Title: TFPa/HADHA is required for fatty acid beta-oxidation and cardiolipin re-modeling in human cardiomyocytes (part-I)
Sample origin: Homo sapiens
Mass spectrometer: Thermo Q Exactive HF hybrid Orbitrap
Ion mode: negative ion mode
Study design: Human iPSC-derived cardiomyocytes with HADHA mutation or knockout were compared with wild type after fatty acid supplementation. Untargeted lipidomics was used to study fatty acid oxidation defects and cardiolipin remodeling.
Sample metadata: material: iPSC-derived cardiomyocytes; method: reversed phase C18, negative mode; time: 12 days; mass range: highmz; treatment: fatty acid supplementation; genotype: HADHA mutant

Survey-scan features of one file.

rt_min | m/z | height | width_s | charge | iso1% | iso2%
3.96 | 1613.9880 | 2.1e4 | 3 | - | - | -
3.97 | 1609.0436 | 6.5e4 | 5 | 1 | 75 | -
3.97 | 1717.3989 | 3.7e4 | 2 | - | - | -
3.97 | 1773.9730 | 2.6e4 | 3 | - | - | -
3.97 | 1715.7655 | 7.9e4 | 2 | 1 | 99 | -
3.97 | 1753.9885 | 6.6e4 | 3 | - | - | -
3.97 | 1799.0042 | 5.9e4 | 3 | 1 | 64 | -
3.97 | 1465.9917 | 5.5e4 | 2 | 1 | 90 | 48
3.97 | 1902.0322 | 4.4e4 | 3 | 1 | 96 | 71
3.97 | 1629.0284 | 4.1e4 | 7 | - | - | -
3.97 | 1843.0070 | 3.8e4 | 4 | 1 | 58 | -
3.97 | 1661.0746 | 2.7e4 | 1 | - | - | -
3.97 | 1584.0368 | 2.6e4 | 3 | - | - | -
3.97 | 1823.0223 | 8.6e4 | 3 | 1 | 71 | -
3.97 | 1470.9248 | 4.0e4 | 2 | 1 | 113 | 50
3.97 | 1448.9430 | 3.7e4 | 2 | 1 | 94 | 42
3.97 | 1896.0190 | 3.3e4 | 3 | - | - | -
3.97 | 1492.0036 | 3.1e4 | 4 | - | - | -
3.97 | 1878.9899 | 2.5e4 | 2 | 1 | 76 | -
3.99 | 1641.0227 | 1.3e5 | 2 | 1 | 131 | -
3.99 | 1846.0437 | 6.8e4 | 2 | 1 | 107 | 86
3.99 | 1663.0022 | 4.9e4 | 2 | 1 | 97 | -
3.99 | 1786.0295 | 3.0e4 | 1 | 1 | 108 | -
3.99 | 1578.0110 | 1.2e5 | 2 | 1 | 82 | -
3.99 | 1679.0445 | 6.9e4 | 5 | - | - | -
3.99 | 1639.0006 | 4.0e4 | 5 | 1 | 122 | -
3.99 | 1474.9607 | 3.9e4 | 2 | 1 | 101 | 47
3.99 | 1229.7530 | 3.8e4 | 2 | 1 | 72 | 31
3.99 | 1840.0219 | 3.3e4 | 3 | 1 | 89 | -
3.99 | 1825.0147 | 3.2e4 | 5 | 1 | 64 | 47
3.99 | 1567.0096 | 3.0e4 | 4 | - | - | -
3.99 | 1527.9898 | 2.8e4 | 2 | 1 | 88 | -
4.00 | 1733.0935 | 1.7e5 | 4 | 1 | 61 | 25
4.00 | 1403.8304 | 1.4e5 | 3 | 1 | 82 | 41
4.00 | 1756.0940 | 9.4e4 | 2 | 1 | 98 | 56
4.00 | 1812.0402 | 5.2e4 | 4 | 1 | 107 | 57
4.00 | 1224.7514 | 5.1e4 | 3 | - | - | -
4.00 | 1601.0873 | 4.9e4 | 2 | 1 | 41 | -
4.00 | 1672.0827 | 4.4e4 | 2 | - | - | -
4.00 | 1889.0257 | 3.6e4 | 4 | - | - | -
4.00 | 1496.9393 | 3.4e4 | 2 | 1 | 82 | 50
4.00 | 1585.0369 | 2.8e4 | 4 | - | - | -
4.00 | 1810.0467 | 2.7e4 | 3 | - | - | -
4.00 | 1516.0074 | 2.5e4 | 2 | 1 | 104 | -
4.00 | 1949.0386 | 2.1e4 | 4 | - | - | -
4.01 | 1617.0218 | 1.7e5 | 4 | 1 | 106 | -
4.01 | 1866.0422 | 7.6e4 | 4 | - | - | -
4.01 | 1210.7286 | 5.3e4 | 3 | 1 | 60 | -
4.01 | 1807.0302 | 4.9e4 | 3 | - | - | -
4.01 | 1636.0672 | 4.7e4 | 4 | - | - | -
4.01 | 1584.0590 | 2.5e4 | 3 | - | - | -
4.01 | 1767.7854 | 8.6e4 | 3 | 1 | 110 | 61
4.01 | 1768.3040 | 8.2e4 | 3 | 2 | 115 | -
4.01 | 1770.3744 | 7.2e4 | 2 | 1 | 43 | -
4.01 | 1769.4513 | 6.8e4 | 2 | 1 | 82 | -
4.01 | 1868.0505 | 4.6e4 | 4 | 1 | 64 | 40
4.01 | 1719.3397 | 3.4e4 | 2 | - | - | -
4.01 | 1649.0844 | 2.1e4 | 2 | - | - | -
4.02 | 1682.3425 | 2.6e4 | 2 | - | - | -
4.02 | 1225.7499 | 2.4e4 | 3 | - | - | -
4.03 | 1768.3627 | 1.1e5 | 3 | 1 | 111 | -
4.03 | 1209.7259 | 8.1e4 | 3 | - | - | -
4.03 | 1648.0918 | 6.9e4 | 3 | - | - | -
4.03 | 1768.4454 | 4.3e4 | 2 | - | - | -
4.03 | 1520.0334 | 3.4e4 | 4 | 1 | 53 | -
4.03 | 1379.9914 | 2.3e4 | 15 | - | - | -
4.03 | 1239.7553 | 2.2e4 | 1 | - | - | -
4.03 | 1872.0582 | 1.2e5 | 4 | 1 | 121 | 75
4.03 | 1728.0550 | 8.9e4 | 4 | 1 | 123 | -
4.03 | 1867.0452 | 8.6e4 | 4 | - | - | -
4.03 | 1542.0244 | 6.6e4 | 3 | 1 | 106 | -
4.03 | 1806.0262 | 5.3e4 | 4 | - | - | -
4.03 | 1808.0281 | 3.6e4 | 4 | 1 | 62 | -
4.03 | 1858.0394 | 3.3e4 | 4 | - | - | -
4.03 | 1888.0223 | 3.2e4 | 4 | - | - | -
4.03 | 1556.0179 | 2.5e4 | 4 | - | - | -
4.03 | 1890.0259 | 2.3e4 | 3 | - | - | -
4.03 | 1769.7074 | 2.2e4 | 2 | - | - | -
4.03 | 1586.0390 | 2.2e4 | 5 | - | - | -
4.03 | 1580.0098 | 3.3e4 | 1 | - | - | -
4.03 | 1611.0512 | 3.3e4 | 5 | 1 | 72 | -
4.04 | 1518.0266 | 8.6e4 | 3 | 1 | 89 | -
4.04 | 1875.0572 | 5.3e4 | 4 | - | - | -
4.04 | 1859.0435 | 3.5e4 | 4 | - | - | -
4.04 | 1662.0761 | 3.3e4 | 2 | 1 | 58 | -
4.04 | 1786.0578 | 2.6e4 | 2 | - | - | -
4.04 | 1712.1027 | 2.2e4 | 2 | - | - | -
4.05 | 1626.0543 | 2.6e4 | 2 | 1 | 93 | -
4.05 | 1852.0406 | 2.5e4 | 7 | - | - | -
4.05 | 1816.0699 | 7.1e4 | 2 | 1 | 107 | -
4.05 | 1715.0331 | 1.3e5 | 3 | 1 | 120 | -
4.05 | 1665.0178 | 1.1e5 | 4 | 1 | 92 | -
4.05 | 1640.0857 | 9.4e4 | 2 | 1 | 109 | 65
4.05 | 1508.0545 | 8.4e4 | 2 | 1 | 74 | 44
4.05 | 1472.0718 | 5.9e4 | 2 | 1 | 92 | 51
4.05 | 1737.0167 | 5.2e4 | 3 | 1 | 115 | 69
4.05 | 1584.0869 | 5.0e4 | 2 | 1 | 61 | -
4.05 | 1661.0844 | 4.7e4 | 4 | - | - | -
4.05 | 1557.0408 | 4.6e4 | 3 | - | - | -
4.05 | 1616.0244 | 4.0e4 | 1 | - | - | -
4.05 | 1788.0482 | 2.5e4 | 5 | - | - | -
4.05 | 1825.0189 | 2.4e4 | 1 | - | - | -
4.06 | 1483.0510 | 9.0e4 | 2 | 1 | 89 | 47
4.06 | 1505.0332 | 5.0e4 | 2 | 1 | 85 | 44
4.06 | 1408.0961 | 2.6e4 | 2 | 1 | 97 | 43
4.06 | 1532.0453 | 2.5e4 | 2 | - | - | -
4.06 | 1789.0407 | 2.3e4 | 4 | - | - | -
4.07 | 1433.0351 | 6.0e4 | 2 | 1 | 92 | 52
4.07 | 1697.0762 | 4.3e4 | 5 | 1 | 70 | 41
4.07 | 1676.0313 | 2.1e4 | 4 | 1 | 105 | -
4.07 | 1619.0393 | 1.8e5 | 3 | 1 | 91 | -
4.07 | 1671.0639 | 1.2e5 | 3 | 1 | 42 | 18
4.07 | 1568.0299 | 7.4e4 | 2 | 1 | 98 | -
4.07 | 1580.0332 | 6.1e4 | 3 | - | - | -
4.07 | 1616.0688 | 5.1e4 | 1 | 1 | 103 | -
4.07 | 1662.9956 | 4.7e4 | 3 | 1 | 92 | -
4.07 | 1686.9927 | 3.2e4 | 4 | 1 | 111 | -
4.07 | 1614.9988 | 3.1e4 | 3 | - | - | -
4.07 | 1455.0157 | 3.0e4 | 2 | 1 | 95 | 103
4.07 | 1589.9973 | 2.7e4 | 3 | 1 | 110 | -
4.07 | 1603.0107 | 2.6e4 | 4 | - | - | -
4.07 | 1530.0108 | 2.5e4 | 3 | - | - | -
4.07 | 1641.0166 | 8.9e4 | 2 | 1 | 90 | -
4.07 | 1723.0861 | 8.5e4 | 3 | 1 | 37 | 13
4.07 | 1824.0564 | 3.5e4 | 2 | 1 | 97 | -
4.07 | 1713.0160 | 5.7e4 | 4 | 1 | 95 | -
4.07 | 1827.0351 | 2.2e4 | 4 | 1 | 73 | 43
4.08 | 1529.0056 | 2.3e4 | 3 | - | - | -
4.08 | 1561.0325 | 4.6e4 | 2 | 1 | 101 | -
4.08 | 1587.0487 | 3.1e4 | 4 | 1 | 85 | 45
4.08 | 1826.0560 | 2.2e4 | 2 | - | - | -
4.08 | 1652.0254 | 4.4e4 | 5 | - | - | -
4.08 | 1602.0051 | 2.2e4 | 4 | - | - | -
4.10 | 1217.7145 | 2.5e4 | 3 | 1 | 73 | 37
4.10 | 1275.7984 | 4.3e4 | 3 | 1 | 74 | 22
4.10 | 1277.7346 | 6.9e4 | 3 | 1 | 71 | -
4.11 | 1616.0138 | 2.1e4 | 4 | 1 | 106 | -
4.12 | 1279.7354 | 4.5e4 | 3 | 1 | 54 | 45
4.13 | 1243.7546 | 8.5e4 | 3 | 1 | 71 | -
4.13 | 1303.7747 | 4.3e4 | 3 | - | - | -
4.13 | 1584.0807 | 1.2e5 | 2 | 1 | 78 | -
4.13 | 1658.0758 | 1.1e5 | 2 | 1 | 97 | 51
4.13 | 1632.0560 | 8.4e4 | 3 | 1 | 89 | -
4.13 | 1708.0922 | 8.2e4 | 3 | 1 | 92 | -
4.13 | 1557.0420 | 4.9e4 | 3 | - | - | -
4.13 | 1730.0782 | 4.0e4 | 3 | 1 | 87 | -
4.13 | 1666.0807 | 3.1e4 | 2 | 1 | 93 | -
4.13 | 1555.0200 | 3.0e4 | 4 | 1 | 105 | -
4.13 | 1304.7792 | 3.0e4 | 3 | - | - | -
4.13 | 1567.0200 | 2.2e4 | 4 | - | - | -
4.14 | 1707.0825 | 4.8e4 | 3 | - | - | -
4.14 | 1624.1044 | 4.1e4 | 2 | - | - | -
4.14 | 1535.0785 | 3.3e4 | 3 | - | - | -
4.14 | 1734.1154 | 2.9e4 | 2 | 1 | 92 | 44
4.14 | 1245.7600 | 2.3e4 | 3 | 1 | 32 | -
4.14 | 1572.0744 | 1.3e5 | 2 | - | - | -
4.14 | 1608.0535 | 1.1e5 | 2 | 1 | 96 | -
4.14 | 1684.0922 | 1.1e5 | 2 | 1 | 84 | 53
4.14 | 1610.0898 | 9.4e4 | 2 | 1 | 80 | -
4.14 | 1622.0925 | 8.5e4 | 2 | 1 | 91 | -
4.14 | 1544.0362 | 6.5e4 | 2 | 1 | 102 | -
4.14 | 1485.0695 | 6.2e4 | 3 | 1 | 87 | 50
4.14 | 1648.1121 | 5.8e4 | 2 | 1 | 105 | 42
4.14 | 1596.0758 | 5.6e4 | 2 | 1 | 77 | -
4.14 | 1509.0666 | 5.5e4 | 3 | - | - | -
4.14 | 1459.0537 | 4.7e4 | 3 | - | - | -
4.14 | 1532.0422 | 3.6e4 | 5 | - | - | -
4.14 | 1492.0130 | 2.6e4 | 2 | 1 | 98 | -
4.14 | 1566.0159 | 2.1e4 | 4 | - | - | -
4.15 | 1525.1089 | 1.7e5 | 2 | 1 | 49 | 17
4.15 | 1498.0882 | 1.2e5 | 2 | 1 | 92 | 44
4.15 | 1446.0512 | 1.1e5 | 2 | 1 | 96 | -
4.15 | 1460.1306 | 9.4e4 | 2 | - | - | -
4.15 | 1570.0585 | 9.2e4 | 2 | 1 | 88 | -
4.15 | 1494.0270 | 8.0e4 | 2 | 1 | 90 | 90
4.15 | 1507.0396 | 5.7e4 | 3 | - | - | -
4.15 | 1574.0878 | 5.2e4 | 2 | - | - | -
4.15 | 1462.1259 | 4.7e4 | 2 | - | - | -
4.15 | 1628.0238 | 4.4e4 | 4 | 1 | 99 | -
4.15 | 1558.0485 | 4.3e4 | 3 | - | - | -
4.15 | 1529.1002 | 2.3e4 | 2 | - | - | -
4.15 | 1511.0838 | 2.3e4 | 3 | - | - | -
4.15 | 1711.0953 | 2.3e4 | 2 | - | - | -
4.15 | 1580.0883 | 2.2e4 | 2 | - | - | -
4.15 | 1481.0330 | 2.2e4 | 3 | 1 | 82 | 81
4.15 | 1451.0853 | 2.1e4 | 2 | - | - | -
4.15 | 1461.1298 | 8.4e4 | 2 | - | - | -
4.15 | 1642.1012 | 4.7e4 | 2 | 1 | 104 | -
4.15 | 1587.0474 | 2.4e4 | 2 | 1 | 110 | 93
4.15 | 1436.0817 | 2.4e4 | 2 | - | - | -
4.15 | 1437.0731 | 7.3e4 | 2 | 1 | 97 | 49
4.15 | 1241.7748 | 6.9e4 | 3 | 1 | 71 | -
4.15 | 1508.0459 | 4.4e4 | 3 | - | - | -
4.15 | 1531.0472 | 4.2e4 | 4 | - | - | -
4.15 | 1530.0832 | 3.7e4 | 2 | - | - | -
4.15 | 1528.1010 | 2.8e4 | 2 | - | - | -
4.15 | 1505.0208 | 2.4e4 | 3 | 1 | 131 | -
4.16 | 1537.0258 | 5.2e4 | 2 | 1 | 100 | 52
4.16 | 1467.0613 | 4.9e4 | 2 | 1 | 103 | 56
4.16 | 1425.0139 | 4.4e4 | 2 | 1 | 72 | 36
4.16 | 1510.0737 | 4.2e4 | 3 | - | - | -
4.16 | 1490.0412 | 3.3e4 | 2 | 1 | 55 | -
4.16 | 1475.0286 | 3.2e4 | 2 | 1 | 87 | 46
4.16 | 1463.1125 | 2.7e4 | 2 | 1 | 57 | -
4.16 | 1516.0158 | 2.5e4 | 3 | 1 | 87 | 95
4.16 | 1591.0628 | 2.3e4 | 2 | - | - | -
4.16 | 1423.0063 | 2.1e4 | 2 | 1 | 70 | -
4.17 | 1489.0347 | 3.2e4 | 2 | - | - | -
4.17 | 1472.0742 | 2.2e4 | 3 | 1 | 97 | -
4.18 | 1880.2894 | 5.0e4 | 3 | 1 | 103 | 63
4.18 | 1587.1196 | 4.9e4 | 1 | - | - | -
4.18 | 1857.2402 | 4.0e4 | 2 | 1 | 110 | 57
4.19 | 1563.0454 | 6.0e4 | 2 | - | - | -
4.19 | 1238.6994 | 8.2e4 | 3 | 1 | 87 | -
4.19 | 1388.7972 | 6.2e4 | 3 | - | - | -
4.19 | 1283.7218 | 5.9e4 | 3 | 1 | 64 | 28
4.19 | 1693.0533 | 3.2e4 | 3 | - | - | -
4.19 | 1733.0965 | 2.5e4 | 3 | - | - | -
4.19 | 1676.0498 | 2.2e4 | 4 | - | - | -
4.19 | 1221.7490 | 3.0e4 | 4 | - | - | -
4.20 | 1520.0436 | 9.2e4 | 3 | 1 | 100 | -
4.20 | 1343.7442 | 7.6e4 | 3 | 1 | 64 | 24
4.20 | 1451.0337 | 4.8e4 | 2 | 1 | 82 | 35
4.20 | 1794.0897 | 4.7e4 | 2 | 1 | 101 | 89
4.20 | 1731.1012 | 3.1e4 | 3 | - | - | -
4.20 | 1447.8167 | 2.7e4 | 3 | - | - | -
4.20 | 1319.6970 | 2.4e4 | 3 | 1 | 56 | 61
4.20 | 1272.8494 | 2.3e4 | 4 | - | - | -
4.20 | 1780.0854 | 2.2e4 | 4 | 1 | 121 | -
4.20 | 1616.0617 | 2.1e4 | 6 | 1 | 72 | -
4.20 | 1247.7239 | 1.6e5 | 3 | 1 | 69 | 30
4.20 | 1772.1074 | 1.3e5 | 2 | 1 | 102 | 63
4.20 | 1658.0746 | 1.3e5 | 2 | 1 | 82 | -
4.20 | 1201.7183 | 1.3e5 | 3 | 1 | 76 | 39
4.20 | 1237.6965 | 1.2e5 | 3 | - | - | -
4.20 | 1618.0812 | 1.1e5 | 2 | 1 | 100 | -
4.20 | 1541.0455 | 7.6e4 | 3 | 1 | 81 | 50
4.20 | 1387.7946 | 6.8e4 | 3 | - | - | -
4.20 | 1386.9364 | 6.6e4 | 3 | 1 | 94 | -
4.20 | 1907.2535 | 5.8e4 | 2 | 1 | 89 | 57
4.20 | 1758.1003 | 5.8e4 | 3 | 1 | 102 | 48
4.20 | 1668.0610 | 5.3e4 | 2 | - | - | -
4.20 | 1622.0915 | 5.3e4 | 3 | - | - | -
4.20 | 1329.7274 | 5.3e4 | 3 | - | - | -
4.20 | 1265.7129 | 3.7e4 | 4 | 1 | 51 | -
4.20 | 1990.2554 | 3.7e4 | 3 | 1 | 76 | 68
4.20 | 1562.0655 | 3.3e4 | 3 | - | - | -
4.20 | 1980.2736 | 3.2e4 | 3 | 1 | 45 | 36
4.20 | 1603.0083 | 2.8e4 | 4 | - | - | -
4.20 | 1389.7984 | 2.8e4 | 2 | - | - | -
4.20 | 1975.2513 | 2.7e4 | 3 | - | - | -
4.20 | 1420.0735 | 2.5e4 | 3 | - | - | -
4.20 | 1634.5060 | 2.4e4 | 2 | 1 | 83 | -
4.20 | 1536.0345 | 2.3e4 | 4 | - | - | -
4.21 | 1647.0868 | 1.8e5 | 2 | 1 | 49 | 24
4.21 | 1569.0514 | 7.1e4 | 3 | - | - | -
4.21 | 1582.0393 | 6.1e4 | 3 | - | - | -
4.21 | 1958.2836 | 6.0e4 | 2 | 1 | 53 | 28
4.21 | 1965.2603 | 3.7e4 | 3 | 1 | 127 | -
4.21 | 1577.9835 | 3.7e4 | 2 | 2 | 145 | -
4.21 | 1641.0771 | 2.9e4 | 3 | 1 | 145 | -
4.21 | 1544.8721 | 2.9e4 | 4 | 1 | 89 | 66
4.21 | 1766.0754 | 2.5e4 | 3 | - | - | -
4.21 | 1781.5994 | 2.4e4 | 2 | 2 | 144 | -
4.21 | 1998.2445 | 2.1e4 | 3 | 1 | 105 | -
4.21 | 1976.2567 | 1.9e5 | 2 | - | - | -
4.21 | 1978.2647 | 1.5e5 | 2 | - | - | -
4.21 | 1605.0314 | 5.4e4 | 4 | - | - | -
4.21 | 1208.7736 | 3.4e4 | 2 | 1 | 58 | -
4.21 | 1988.2455 | 2.8e4 | 3 | 1 | 127 | -
4.21 | 1976.7624 | 2.7e4 | 2 | 1 | 86 | -
4.21 | 1965.7699 | 2.5e4 | 2 | 2 | 191 | -
4.21 | 1952.2616 | 2.3e4 | 3 | 1 | 162 | -
4.21 | 1698.0709 | 2.1e4 | 3 | - | - | -
4.21 | 1223.6918 | 2.1e4 | 2 | - | - | -
4.22 | 1330.7300 | 3.4e4 | 3 | - | - | -
4.22 | 1474.0867 | 1.9e5 | 3 | 1 | 96 | 45
4.22 | 1559.0540 | 1.6e5 | 3 | 1 | 102 | 51
4.22 | 1583.0514 | 1.5e5 | 3 | 1 | 82 | -
4.22 | 1501.0484 | 1.4e5 | 4 | 1 | 91 | 49
4.22 | 1652.0599 | 9.4e4 | 3 | 1 | 88 | 73
4.22 | 1624.1041 | 7.6e4 | 3 | 1 | 69 | 38
4.22 | 1567.0613 | 7.4e4 | 3 | 1 | 108 | -
4.22 | 1979.2687 | 7.3e4 | 2 | - | - | -
4.22 | 1581.0352 | 7.2e4 | 3 | - | - | -
4.22 | 1548.3125 | 6.8e4 | 2 | 1 | 94 | 42
4.22 | 1547.8392 | 6.3e4 | 2 | 1 | 107 | 50
4.22 | 1533.0409 | 6.1e4 | 4 | 1 | 101 | 63
4.22 | 1756.1159 | 6.0e4 | 2 | 1 | 87 | -
4.22 | 1548.8885 | 4.9e4 | 2 | 1 | 30 | -
4.22 | 1629.0184 | 4.3e4 | 4 | - | - | -
4.22 | 1764.0745 | 4.2e4 | 3 | - | - | -
4.22 | 1388.9419 | 3.8e4 | 3 | - | - | -
4.22 | 1577.0876 | 3.4e4 | 3 | 1 | 70 | -
4.22 | 1297.8768 | 3.4e4 | 2 | 1 | 92 | 57
4.22 | 1556.0935 | 3.3e4 | 3 | - | - | -
4.22 | 1487.0826 | 3.2e4 | 2 | - | - | -
4.22 | 1421.0771 | 3.1e4 | 3 | 1 | 53 | -
4.22 | 1449.0511 | 3.0e4 | 2 | 1 | 117 | -
4.22 | 1734.0808 | 2.6e4 | 3 | 1 | 88 | -
4.22 | 1549.3809 | 2.4e4 | 2 | - | - | -
4.22 | 1779.1002 | 2.4e4 | 4 | - | - | -
4.22 | 1548.7764 | 2.1e4 | 1 | 2 | 157 | -
4.22 | 1589.4906 | 2.1e4 | 2 | - | - | -
4.22 | 1592.0418 | 4.3e4 | 3 | 1 | 98 | -
4.22 | 1883.2578 | 3.1e4 | 2 | 1 | 123 | 70
4.22 | 1729.0592 | 2.6e4 | 3 | - | - | -
4.22 | 1512.0264 | 2.1e4 | 4 | - | - | -
4.23 | 1634.0757 | 1.8e5 | 4 | 1 | 105 | -
4.23 | 1477.0465 | 1.8e5 | 2 | 1 | 88 | 39
4.23 | 1608.0596 | 1.3e5 | 2 | 1 | 127 | 97
4.23 | 1585.0692 | 1.2e5 | 3 | 1 | 109 | -
4.23 | 1666.0822 | 1.0e5 | 2 | 1 | 89 | 66
4.23 | 1656.0588 | 8.3e4 | 6 | 1 | 93 | -
4.23 | 1630.0342 | 6.3e4 | 2 | 1 | 119 | -
4.23 | 1450.0868 | 3.3e4 | 2 | 1 | 94 | 31
4.23 | 1488.0914 | 2.6e4 | 2 | 1 | 51 | -
4.23 | 1728.0580 | 2.6e4 | 3 | - | - | -
4.23 | 1778.0911 | 2.2e4 | 6 | - | - | -
4.23 | 1712.1205 | 2.1e4 | 4 | - | - | -
4.24 | 1607.0510 | 6.6e4 | 3 | - | - | -
4.24 | 1257.7769 | 2.7e4 | 3 | 1 | 44 | -
4.24 | 1612.0640 | 2.6e4 | 5 | - | - | -
4.24 | 1557.0919 | 2.3e4 | 2 | - | - | -
4.24 | 1670.1022 | 2.2e4 | 1 | - | - | -
4.25 | 1277.7142 | 1.4e5 | 3 | 1 | 67 | 54
4.25 | 1255.7682 | 7.9e4 | 3 | 1 | 74 | -
4.25 | 1304.7336 | 4.5e4 | 3 | 1 | 66 | 30
4.25 | 1293.8067 | 2.8e4 | 3 | 1 | 67 | -
4.26 | 1287.7490 | 7.8e4 | 4 | 1 | 66 | 30
4.26 | 1323.7427 | 3.3e4 | 3 | 1 | 80 | 33
4.26 | 1369.7482 | 2.9e4 | 3 | 1 | 71 | 30
4.26 | 1309.7255 | 2.4e4 | 2 | 1 | 61 | 32
4.27 | 1526.0481 | 2.3e4 | 3 | - | - | -
4.27 | 1537.0255 | 2.8e4 | 7 | - | - | -
4.28 | 1527.0640 | 1.2e5 | 3 | 1 | 88 | 44
4.28 | 1690.1044 | 2.2e4 | 2 | - | - | -
4.28 | 1768.0729 | 1.0e5 | 4 | - | - | -
4.28 | 1700.0566 | 2.2e4 | 2 | - | - | -
4.28 | 1593.0927 | 2.1e4 | 3 | - | - | -
4.28 | 1649.0759 | 2.1e4 | 2 | - | - | -
4.28 | 1667.0228 | 2.4e4 | 3 | - | - | -
4.28 | 1552.0628 | 6.7e4 | 3 | - | - | -
4.28 | 1708.0877 | 5.2e4 | 4 | 1 | 74 | -
4.28 | 1742.0534 | 5.0e4 | 5 | - | - | -
4.29 | 1720.0725 | 1.4e5 | 5 | - | - | -
4.29 | 1567.0780 | 1.2e5 | 3 | 1 | 56 | -
4.29 | 1553.0731 | 1.1e5 | 3 | 1 | 65 | 34
4.29 | 1769.0776 | 1.0e5 | 5 | - | - | -
4.29 | 1516.0590 | 9.1e4 | 4 | 1 | 82 | 50
4.29 | 1512.0222 | 3.3e4 | 4 | - | - | -
4.29 | 1519.0503 | 2.7e4 | 3 | - | - | -
4.29 | 1794.0885 | 9.0e4 | 5 | 1 | 98 | -
4.30 | 1664.0923 | 6.4e4 | 3 | - | - | -
4.30 | 1793.0759 | 2.3e4 | 5 | - | - | -
4.30 | 1449.9983 | 2.1e4 | 3 | 1 | 46 | -
4.30 | 1620.0417 | 4.8e4 | 5 | - | - | -
4.30 | 1513.0290 | 7.8e4 | 3 | - | - | -
4.31 | 1448.9949 | 2.4e4 | 3 | - | - | -
4.31 | 1796.1025 | 1.0e5 | 4 | 1 | 80 | -
4.31 | 1718.0560 | 8.7e4 | 4 | - | - | -
4.31 | 1818.0901 | 3.1e4 | 3 | 1 | 93 | -
4.31 | 1313.7714 | 2.1e4 | 2 | - | - | -
4.31 | 1514.0372 | 9.0e4 | 4 | - | - | -
4.31 | 1619.0286 | 2.5e4 | 5 | - | - | -
4.33 | 1719.0630 | 1.1e5 | 4 | - | - | -
4.33 | 1515.0430 | 5.8e4 | 6 | - | - | -
4.33 | 1499.0814 | 4.1e4 | 2 | 1 | 82 | 49
4.33 | 1741.0408 | 3.2e4 | 6 | - | - | -
4.33 | 1669.0453 | 1.2e5 | 3 | - | - | -
4.33 | 1743.0649 | 1.2e5 | 2 | - | - | -
4.33 | 1574.1023 | 1.1e5 | 2 | 1 | 93 | 43
4.33 | 1645.0530 | 1.0e5 | 5 | - | - | -
4.33 | 1538.0421 | 9.9e4 | 2 | - | - | -
4.33 | 1820.1046 | 6.7e4 | 3 | 1 | 101 | 102
4.33 | 1710.1138 | 6.7e4 | 2 | - | - | -
4.33 | 1668.0316 | 6.5e4 | 2 | - | - | -
4.33 | 1600.1150 | 6.4e4 | 2 | 1 | 88 | -
4.33 | 1765.0502 | 4.3e4 | 2 | 1 | 107 | 103
4.33 | 1643.0199 | 3.9e4 | 2 | 1 | 128 | -
4.33 | 1496.0229 | 3.8e4 | 3 | 1 | 78 | -
4.33 | 1536.0198 | 3.0e4 | 10 | - | - | -
4.33 | 1470.0076 | 2.7e4 | 2 | 1 | 70 | -
4.33 | 1480.9816 | 2.6e4 | 4 | - | - | -
4.33 | 1791.0689 | 2.4e4 | 5 | 1 | 138 | -
4.33 | 1224.7642 | 2.1e4 | 7 | - | - | -
4.34 | 1611.0746 | 1.7e5 | 3 | - | - | -
4.34 | 1621.0515 | 1.6e5 | 4 | 1 | 96 | -
4.34 | 1524.0860 | 1.5e5 | 2 | 1 | 83 | 35
4.34 | 1824.1371 | 1.2e5 | 2 | 1 | 96 | 45
4.34 | 1588.0538 | 8.6e4 | 3 | - | - | -
4.34 | 1523.0825 | 7.0e4 | 2 | - | - | -
4.34 | 1715.0197 | 6.8e4 | 3 | 1 | 85 | 67
4.34 | 1562.0394 | 5.5e4 | 5 | - | - | -
4.34 | 1595.0333 | 4.8e4 | 5 | 1 | 111 | -
4.34 | 1570.0248 | 4.5e4 | 3 | - | - | -
4.34 | 1545.0608 | 3.1e4 | 3 | 1 | 140 | 85
4.34 | 1456.9818 | 2.9e4 | 3 | - | - | -
4.34 | 1557.0050 | 2.8e4 | 6 | - | - | -
4.34 | 1690.0046 | 2.4e4 | 2 | 1 | 128 | -
